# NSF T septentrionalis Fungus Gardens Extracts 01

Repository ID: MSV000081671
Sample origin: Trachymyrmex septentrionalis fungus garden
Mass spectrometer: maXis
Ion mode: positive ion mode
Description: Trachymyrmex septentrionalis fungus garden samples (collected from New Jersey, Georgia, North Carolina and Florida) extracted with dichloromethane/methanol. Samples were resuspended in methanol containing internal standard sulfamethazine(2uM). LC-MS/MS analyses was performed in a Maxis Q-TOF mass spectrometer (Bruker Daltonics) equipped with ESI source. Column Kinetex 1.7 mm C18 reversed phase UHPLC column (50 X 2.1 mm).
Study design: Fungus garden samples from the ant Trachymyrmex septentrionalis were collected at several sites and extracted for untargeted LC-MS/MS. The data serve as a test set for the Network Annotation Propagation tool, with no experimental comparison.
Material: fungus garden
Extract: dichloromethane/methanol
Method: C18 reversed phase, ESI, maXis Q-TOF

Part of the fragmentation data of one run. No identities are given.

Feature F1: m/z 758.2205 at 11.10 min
strong (>30%): 239.0948 281.0499 299.0630 355.0688 359.0317 381.2958 415.0370 755.5184 756.5066
medium (5-30%): 184.0719 197.0784 225.0421 285.0078 300.0671 301.0626 360.0255 416.0370 429.0864

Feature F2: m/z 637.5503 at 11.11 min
strong (>30%): 177.1613 260.2500 283.2666 323.2684 324.2593 338.2648 341.2827 351.3050 352.3066 355.2944 369.3078 635.6250 637.5549
medium (5-30%): 255.2661 309.2878 352.2810 487.4764 634.6218

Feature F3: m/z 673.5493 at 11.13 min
strong (>30%): 673.5478
medium (5-30%): 351.3191 352.2969 353.2956 369.3145 370.3134 371.3180 372.3190 391.2929 535.4691 559.4666 560.4756 655.5460 670.5767 671.5267
weak (<5%): 211.2040 237.2195 656.5262

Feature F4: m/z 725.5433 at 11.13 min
strong (>30%): 197.0819 562.4915 583.4708 584.4672 723.5071 723.5901 725.5432
medium (5-30%): 251.0982 365.3187 393.3163 407.3281 412.3288 413.2736 561.4830 583.3544 584.3383 587.4757 681.4510

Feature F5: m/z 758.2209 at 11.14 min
strong (>30%): 197.0817 239.0933 281.0523 299.0623 359.0285 415.0359
medium (5-30%): 221.0849 225.0433 300.0607 341.0187 344.9776 355.0681 360.0289 361.0219 416.0390 417.0354 429.0854 756.5161

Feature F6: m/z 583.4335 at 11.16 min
strong (>30%): 401.2806 541.4378 583.4334
medium (5-30%): 187.0727 231.2188 255.2039 261.1227 387.2759 402.2974 483.3495 498.3682 499.3726 535.4709 542.4360 556.4502 580.5761 581.5093 581.6165

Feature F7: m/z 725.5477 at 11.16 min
strong (>30%): 197.0827 413.2760 561.4863 723.5116 725.5393
medium (5-30%): 199.1425 231.0987 263.1290 397.3786 412.3348 562.4971 583.4749 584.4808 681.4430 682.4459 705.4928 722.4915 723.5847

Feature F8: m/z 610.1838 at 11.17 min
strong (>30%): 239.0955 285.0111 299.0630 355.0702 418.9978
medium (5-30%): 221.0865 225.0420 240.1093 267.0020 281.0508 286.0128 300.0616 356.0708 357.0720 358.0683 400.9885 415.0363 608.5995

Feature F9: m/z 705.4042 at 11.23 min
strong (>30%): 703.5577 705.4045
medium (5-30%): 377.3226 391.2931 392.2930 395.3287 561.4880 562.4864 589.4819 590.4865
weak (<5%): 350.1557 359.3027 373.2805 378.2950 413.3307 606.3699 686.5259 702.5767

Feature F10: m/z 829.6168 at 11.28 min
strong (>30%): 829.6173
medium (5-30%): 307.2639 308.2648 765.5383
weak (<5%): 243.1343 245.1257 275.9112 364.3715 479.2202 543.3496 681.5615 760.4688 763.5214 795.5163 810.6285 827.5427 827.6543 827.8003

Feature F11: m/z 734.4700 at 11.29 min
strong (>30%): 575.5007 734.4708
medium (5-30%): 265.2474 299.1930 355.2827 381.3021 413.2034 478.2303 576.4977 597.4851 695.4614 695.5405
weak (<5%): 239.2347 382.3014 415.2189 439.2888 573.4863 615.4990

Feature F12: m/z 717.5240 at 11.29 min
strong (>30%): 575.5031 576.5072 715.5568
medium (5-30%): 195.0013 237.2267 265.2534 417.3094 550.4855 551.4901 572.4680 573.4659 577.5104 601.4796 602.4808 698.4404
weak (<5%): 280.2552 418.3071 714.5079

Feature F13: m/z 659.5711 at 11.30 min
strong (>30%): 656.5401 657.5457
medium (5-30%): 325.3109 331.3112 335.3067 359.3047 373.2826 377.3180 378.3214 395.3307 655.5338 657.3994 657.6065 657.6384
weak (<5%): 203.1746 374.2801 400.2983 491.3057

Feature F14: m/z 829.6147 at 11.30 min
strong (>30%): 829.6126
medium (5-30%): 307.2620 308.2655
weak (<5%): 227.1266 247.1130 309.2763 358.2350 383.3666 484.3314 528.3116 657.5341 735.5229 748.5088 765.5364 795.6298 813.0491 825.9456 827.6039

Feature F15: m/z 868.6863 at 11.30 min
strong (>30%): 307.2636
medium (5-30%): 305.2458 308.2672 309.2722
weak (<5%): 261.2743 311.0782 576.5091 704.9435 711.5149 865.7493 868.6872

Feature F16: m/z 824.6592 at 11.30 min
strong (>30%): 307.2620
medium (5-30%): 308.2675 765.5361 766.5466
weak (<5%): 203.0664 231.1177 243.2132 261.1603 271.2440 309.1310 525.2990 528.3303 671.5030 791.7109 822.2266 822.5291 822.6595 822.7833

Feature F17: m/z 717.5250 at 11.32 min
strong (>30%): 575.5019 576.5049 715.5546
medium (5-30%): 237.2201 265.2523 280.2639 572.4783 573.4810 577.5141 601.4791 698.4360
weak (<5%): 308.2962 339.2899 417.3057 550.4902 572.2980 603.4906 605.4688

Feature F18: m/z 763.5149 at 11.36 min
strong (>30%): 381.3017 551.3302 664.3145 760.4775
medium (5-30%): 197.0756 382.3052 413.2205 495.2729 496.2628 552.3382 607.3915 663.4580 719.3596 725.5396 726.5297 761.4816 761.5876 763.5246

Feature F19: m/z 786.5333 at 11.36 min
strong (>30%): 495.2658 551.3286 607.3903 608.3850 663.4454
medium (5-30%): 248.9919 404.2859 425.1866 439.2095 496.2700 549.4892 552.3258 553.3520 609.4377 664.4561 665.4510 782.5411 783.5581

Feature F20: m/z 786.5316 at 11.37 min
strong (>30%): 495.2618 551.3271 552.3275 607.3879 663.4519
medium (5-30%): 184.0857 439.1881 496.2953 553.3448 607.4481 608.3931 609.3979 641.5085 642.5229 664.4564 665.4647 783.5440 784.7645

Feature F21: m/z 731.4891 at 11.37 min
strong (>30%): 686.4319 687.4387 688.4439
medium (5-30%): 381.2976 413.1969 478.2318 480.2550 495.2693 551.3305 552.3270 607.3876 608.3983 647.4257 648.4258 685.4262 696.5260 727.5616 729.5756

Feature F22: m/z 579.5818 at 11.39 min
strong (>30%): 341.3522 342.3576
medium (5-30%): 324.3309 576.5495
weak (<5%): 325.3246 498.4154 577.5558

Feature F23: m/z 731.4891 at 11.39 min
strong (>30%): 381.2971 413.2010 607.3886 686.4453 687.4432 695.5304 728.5630 729.5674
medium (5-30%): 257.2283 327.2205 328.2958 456.2409 591.5114 647.4063 685.4315 688.4149 691.4214 728.7050

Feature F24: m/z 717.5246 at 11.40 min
strong (>30%): 575.5007 576.5068
medium (5-30%): 237.2211 265.2528 551.4896 577.5078 601.4797 715.5602
weak (<5%): 280.2581 311.2613 417.3081 549.4862 550.4869 573.4761 602.4852 619.3873 697.4423 698.4492

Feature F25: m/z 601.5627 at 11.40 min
strong (>30%): 341.3522 367.3678 601.5620
medium (5-30%): 324.3254 350.3440
weak (<5%): 262.9731 294.2756 502.4910 543.5140 598.5375 599.4921 599.5392 599.6272

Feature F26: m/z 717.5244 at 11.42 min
strong (>30%): 575.5023 576.5054
medium (5-30%): 265.2542 715.5573
weak (<5%): 237.2204 280.2633 311.2573 339.2904 550.4987 551.5068 557.2795 573.4830 577.5226 578.5086 601.4791 671.4418 697.4412 698.4292

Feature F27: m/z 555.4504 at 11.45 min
strong (>30%): 401.2784 415.2952 553.5508 555.4511
medium (5-30%): 186.1294 223.0625 261.1246 275.1308 276.1449 278.1427 285.0122 416.2941 417.3058 462.3352 521.4691 552.5397 552.6313 553.6072

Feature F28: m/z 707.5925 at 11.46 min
strong (>30%): 377.3168 378.3018 395.3265 396.3317 549.4847 704.5612 707.5822
medium (5-30%): 221.0874 237.2528 359.2965 360.3069 367.3668 413.3356 571.4645 687.5315 705.5102 705.5561 705.6255

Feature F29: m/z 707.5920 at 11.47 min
strong (>30%): 377.3137 378.2994 395.3256 396.3266 549.4905 704.5552 707.5908
medium (5-30%): 355.2849 359.3070 380.3110 413.3366 571.4700 589.4768 590.4940 669.4460 703.5522 704.6882 705.5674

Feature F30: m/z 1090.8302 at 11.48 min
strong (>30%): 307.2617 309.2815 1090.8311
medium (5-30%): 265.2079 300.0732 308.2679 310.2789 353.3175 356.0678 371.0902 373.1019 381.1537 394.2221 412.1312 441.3674 487.2432 630.3635 1087.8262

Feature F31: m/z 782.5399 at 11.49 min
strong (>30%): 303.1599 739.4880 749.5087 750.5187 780.6672 782.5295
medium (5-30%): 195.2043 364.3203 372.2448 460.2713 549.4872 597.4933 639.4266 640.4261 641.4991 705.5358 779.8153 780.5851

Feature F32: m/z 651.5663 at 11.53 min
strong (>30%): 351.3003 352.2891 369.3119
medium (5-30%): 237.2234 309.2915 333.2915 334.3057 353.2900 370.3127 387.3221 397.3425 633.5606 651.5657
weak (<5%): 254.2488 305.2989 377.3176 388.3231 398.3508

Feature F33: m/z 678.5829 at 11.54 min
strong (>30%): 351.3005 352.2862 369.3096
medium (5-30%): 237.2227 254.2499 309.2901 333.2898 353.2874 370.3117 377.3138 378.2992 387.3202 395.3285 495.2672 551.3302
weak (<5%): 607.3934 676.6829 678.5856

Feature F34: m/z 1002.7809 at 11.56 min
strong (>30%): 307.2632 309.2788
medium (5-30%): 285.0116 299.0633 301.0618 308.2648 310.2818 341.0194 355.0693 356.0672 357.0676 359.0314 361.0262 371.1012 372.1063 429.0913 430.0909 1002.7778

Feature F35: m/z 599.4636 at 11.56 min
strong (>30%): 599.4628
medium (5-30%): 250.1625 272.1432 312.3129 344.2410 400.2266 454.2619 463.2788 491.4467 500.5316 519.4574 540.4358 596.5019 596.6008 597.5079
weak (<5%): 347.1786 582.5066 597.4603

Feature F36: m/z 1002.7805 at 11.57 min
strong (>30%): 307.2636 309.2786
medium (5-30%): 308.2675 310.2821 355.0721 356.0678 1002.7788
weak (<5%): 299.0630 351.2906 353.3052 357.0706 359.0220 371.1041 372.1023

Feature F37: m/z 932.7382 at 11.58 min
strong (>30%): 283.2637 307.2632
medium (5-30%): 281.2497 284.2673 308.2650 309.2778 932.7450
weak (<5%): 184.0459 255.2225 285.2688 290.2621 291.2228 310.2810 311.1147 327.2932 337.1060 353.2900 706.5468

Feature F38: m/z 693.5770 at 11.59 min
strong (>30%): 377.3159 378.3042 395.3268 549.4881 550.4890 693.5767
medium (5-30%): 237.2211 239.2368 280.2653 359.3053 360.3101 379.3024 396.3309 413.3363 551.4894 690.5400 691.5484
weak (<5%): 263.2365

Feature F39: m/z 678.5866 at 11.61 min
strong (>30%): 351.3012 352.2834 369.3101
medium (5-30%): 237.2243 306.2860 333.2894 370.3153 377.3153 378.3040 387.3189 395.3234 551.3258
weak (<5%): 263.2349 379.3177 396.3345 413.3404 535.4728 607.4030

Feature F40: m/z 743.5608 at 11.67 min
strong (>30%): 195.0042 221.0773 575.5079 576.5121 577.5108 598.4868 599.4896 697.4692 699.4568 741.5173
medium (5-30%): 190.1676 275.1505 397.3840 455.2826 578.5020 597.4728 696.4631 700.4706

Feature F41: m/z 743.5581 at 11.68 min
strong (>30%): 195.0035 415.2245 576.5011 577.5146 598.4874 599.4867 601.4824 605.5140 696.4597 699.4663 741.5617
medium (5-30%): 432.2216 551.5063 578.5114 597.4785 697.4724 698.4733 741.6475

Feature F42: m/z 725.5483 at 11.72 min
strong (>30%): 197.0815 198.0831 215.1833 237.1119 263.1288 561.4885 583.4745 725.5457
medium (5-30%): 191.1803 201.1605 235.0936 295.1669 329.1705 339.1942 375.2998 390.2552 429.3319 475.4266

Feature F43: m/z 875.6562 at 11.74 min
strong (>30%): 875.6605
medium (5-30%): 307.2596 308.2727 309.2755 310.2841
weak (<5%): 311.2855 317.0835 377.2190 460.2559 592.3725 710.5132 817.7323 829.6887 855.5840 872.6244 873.6223 873.6776 874.0803

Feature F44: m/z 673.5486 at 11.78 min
strong (>30%): 670.5565
medium (5-30%): 373.2834 374.2878 559.4695 669.5506 671.5594 673.5464
weak (<5%): 391.2930 656.5264

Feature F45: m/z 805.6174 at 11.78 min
strong (>30%): 805.6158
medium (5-30%): 683.4235 684.4189 734.4656 735.4745 787.4869 788.4858 789.4902
weak (<5%): 209.0819 255.1346 261.1447 283.2713 308.2689 327.2977 431.3931 557.2896 727.4853 803.6100

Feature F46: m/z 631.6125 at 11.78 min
strong (>30%): 353.3523 381.3829 489.3084 629.4711
medium (5-30%): 297.2765 336.3196 337.3260 349.1513 350.1558 354.3546 364.3705 382.3892 433.2448 490.3109 588.6447 628.5736 629.5751 631.6069

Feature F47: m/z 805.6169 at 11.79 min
strong (>30%): 805.6093
medium (5-30%): 283.2619 557.2767 683.4207 684.4280 709.4380 734.4724 787.4744 788.4881
weak (<5%): 284.2741 307.2643 329.1918 558.2894 685.4252 710.4280 735.4842 789.4983 790.5057

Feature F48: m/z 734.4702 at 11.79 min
strong (>30%): 575.5015 597.4845 695.4584 734.4720
medium (5-30%): 167.9816 413.2045 598.4848
weak (<5%): 381.3071 415.2141 441.2441 478.2405 479.2361 480.2442 576.4910 593.4985 669.5531 695.5390 732.6053

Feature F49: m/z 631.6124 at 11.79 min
strong (>30%): 353.3544 364.3537 381.3849 489.3109 629.4635
medium (5-30%): 274.2607 336.3303 354.3260 354.3605 382.3839 466.3550 475.4595 493.2844 521.3104 628.5804 629.5856 629.6384 629.6876

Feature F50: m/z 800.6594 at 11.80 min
strong (>30%): 283.2617 307.2628
medium (5-30%): 280.1304 283.2254 284.2636 309.2766 549.4882 557.2735 583.2935 683.4145 684.4274 734.4718 735.7969 787.4869 798.7098
weak (<5%): 332.1826 553.5249 796.5507

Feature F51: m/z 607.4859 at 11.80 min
strong (>30%): 215.0443 271.1093
medium (5-30%): 216.0525 272.1069 289.1335 310.3080 323.1607 324.3279 350.3489 351.3380 355.3770 367.3763 417.3962 489.2780 505.4541 604.5528 605.4954 605.5871

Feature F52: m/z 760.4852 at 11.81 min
strong (>30%): 760.4863
medium (5-30%): 184.0722 197.0843 327.2322 413.2122 441.2362 478.2319 650.4695
weak (<5%): 265.2582 299.1927 367.2735 381.3051 443.2403 484.2972 727.6044 733.5321 758.1903 758.5406

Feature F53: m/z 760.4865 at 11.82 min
strong (>30%): 760.4876
medium (5-30%): 381.2962 413.2064 478.2258 726.5511
weak (<5%): 184.0707 185.9929 203.1767 218.0845 299.1950 302.1497 327.2287 441.2389 456.2467 717.4503 756.4948 757.6259 758.6166

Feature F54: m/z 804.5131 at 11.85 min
strong (>30%): 683.4191 684.4262 787.4858
medium (5-30%): 283.2581 458.1713 508.2102 557.2710 558.2794 583.3175 605.3680 661.3365 709.4278 710.4323 711.4362 734.4655 735.4843 788.4874 801.6063

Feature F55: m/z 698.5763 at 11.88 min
strong (>30%): 339.3027 349.2852 350.2837 367.2963 368.2762 377.3170 379.3045 385.3023 395.3266 396.3255 397.3294 695.5271 695.5740 696.5376 696.5616 698.5665
medium (5-30%): 378.3083 386.3089

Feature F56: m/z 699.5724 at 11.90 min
strong (>30%): 339.3067 349.2862 368.2815 385.3038 403.3097 589.4775 697.5724
medium (5-30%): 183.0813 350.2652 367.2995 379.3084 386.3013 397.3372 535.4722 585.4993 680.5375 696.5242 699.5757

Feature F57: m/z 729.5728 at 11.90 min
strong (>30%): 591.5007 729.5732
medium (5-30%): 181.1318 233.2194 264.2685 413.2787 414.2767 421.2014 475.2700 585.4730 586.5142 608.4077 657.5674 685.4161 695.5381 726.5568 727.5693 727.6985

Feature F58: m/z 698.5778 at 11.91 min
strong (>30%): 349.2872 367.2950 368.2788 378.3201 385.3076 695.5822 698.5757
medium (5-30%): 339.3005 350.2770 359.3148 360.3116 379.3073 386.3047 396.3299 403.3126 404.3201 694.5910 696.5262

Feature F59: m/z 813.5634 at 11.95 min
strong (>30%): 707.4996 708.4998 781.5377 813.5659
medium (5-30%): 509.4158 549.4940 576.5132 661.4938 663.4975 689.4821 690.4828 709.5040 737.5579 782.5468 795.5572 809.4739 810.4819 811.4844

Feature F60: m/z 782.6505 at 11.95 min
strong (>30%): 307.2635 309.2803 310.2778
medium (5-30%): 241.1138 263.2404 268.1438 308.2646 314.1754 403.2888 549.4963 641.5146 679.4486 740.4824 748.5425 779.5033 780.5402 780.6298 780.7289

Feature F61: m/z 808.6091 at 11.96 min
strong (>30%): 191.1760 207.1085 217.1351 223.0954 256.2132 269.1010 283.2626 303.1354 311.2820 357.3211 575.5046 627.7976 683.4213 707.5027 781.4893 781.5474 788.4905 805.6015

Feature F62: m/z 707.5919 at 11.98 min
strong (>30%): 377.3149 378.3038 395.3253 703.5564 704.5550 705.5601 707.5880
medium (5-30%): 294.2451 313.2909 359.3091 396.3170 413.3369 494.4592 549.4865 571.4650 611.9063 687.5620 704.7253

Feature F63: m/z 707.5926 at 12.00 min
strong (>30%): 377.3163 378.3043 395.3303 549.4880 704.5594 707.5872
medium (5-30%): 263.2342 335.3027 359.3026 360.3076 396.3256 413.3436 494.4576 571.4730 590.4868 669.4412 703.5528 705.5696

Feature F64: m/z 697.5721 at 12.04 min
strong (>30%): 349.2848 377.3172 378.3142 379.3056 385.3051 395.3280 396.3296 694.5866 695.5863 697.5743
medium (5-30%): 264.2426 331.3044 359.3021 367.2927 368.2817 538.3210 608.3893 695.5428

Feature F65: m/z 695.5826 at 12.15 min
strong (>30%): 377.3164 378.3080 395.3270 396.3272 551.4948 693.5806
medium (5-30%): 263.2401 280.2615 331.3117 349.2832 359.3054 368.2908 379.3057 385.3027 413.3369 549.4833 550.4889 552.4948

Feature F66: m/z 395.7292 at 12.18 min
strong (>30%): 215.9569 271.9832 273.9787
medium (5-30%): 182.9194 213.0429 213.9451 217.9500 224.0670 228.9363 237.1158 243.0713 307.0074 309.0080 323.0085 347.0321 369.1193 370.0484 372.0328

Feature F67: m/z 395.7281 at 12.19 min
strong (>30%): 215.9551 217.9555 228.9453 271.9831 273.9801 293.9850 377.0646
medium (5-30%): 185.0147 214.0336 233.9618 257.0830 269.9663 294.9875 306.9910 321.0033 343.0229 349.0366 393.2020

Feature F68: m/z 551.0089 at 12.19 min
strong (>30%): 184.9781 317.8103 365.9894 367.4447 369.9676 371.7916 375.9977 395.4638 397.9704 406.9814 443.4715 453.9648 481.0121 511.4739 537.5038 545.9615 548.3596 548.5206

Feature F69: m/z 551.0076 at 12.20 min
strong (>30%): 168.9467 356.9574 376.4537 398.4646 424.4522 431.4924 432.0205 433.9392 437.0057 441.4660 443.0918 449.8932 450.4900 460.4684 465.2366 479.4616 497.4753 545.8891

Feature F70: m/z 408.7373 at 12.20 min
strong (>30%): 181.0494 182.9245 215.9566 218.9482 223.1414 226.9400 227.0560 228.9428 228.9775 271.9840 273.9809 306.9877 335.0286 349.0319 405.0921
medium (5-30%): 169.0085 195.0685 296.1065

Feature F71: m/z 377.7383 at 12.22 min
strong (>30%): 192.9569 210.9712 228.9777 321.2220 339.2158 340.2152 368.3538 369.1630 373.1501
medium (5-30%): 211.9674 266.1128 298.8708 302.1956 303.1979 311.2919 329.2050 330.2055 353.1902

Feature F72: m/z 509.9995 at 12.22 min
strong (>30%): 228.9297 251.0732 277.1705 292.0279 306.9861 308.8923 313.0717 354.1237 412.8793 424.4742 441.4511 442.4796 448.0873 451.9972 480.4832 501.4993
medium (5-30%): 416.9010 461.2102

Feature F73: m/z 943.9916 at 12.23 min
strong (>30%): 575.5101 943.9826
medium (5-30%): 262.9305 282.2915 321.2585 428.8297 523.4770 550.4865 559.5142 575.0704 623.6058 681.7463 683.6449 686.3345 707.6624 817.5867 821.6441 828.5769

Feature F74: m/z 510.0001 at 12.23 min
strong (>30%): 189.0158 214.9201 232.9227 271.9705 283.9874 324.0125 348.7360 377.9873 380.8714 395.4780 413.9004 418.8939 424.9771 442.3882 442.4962 451.5010 452.7777 474.1849
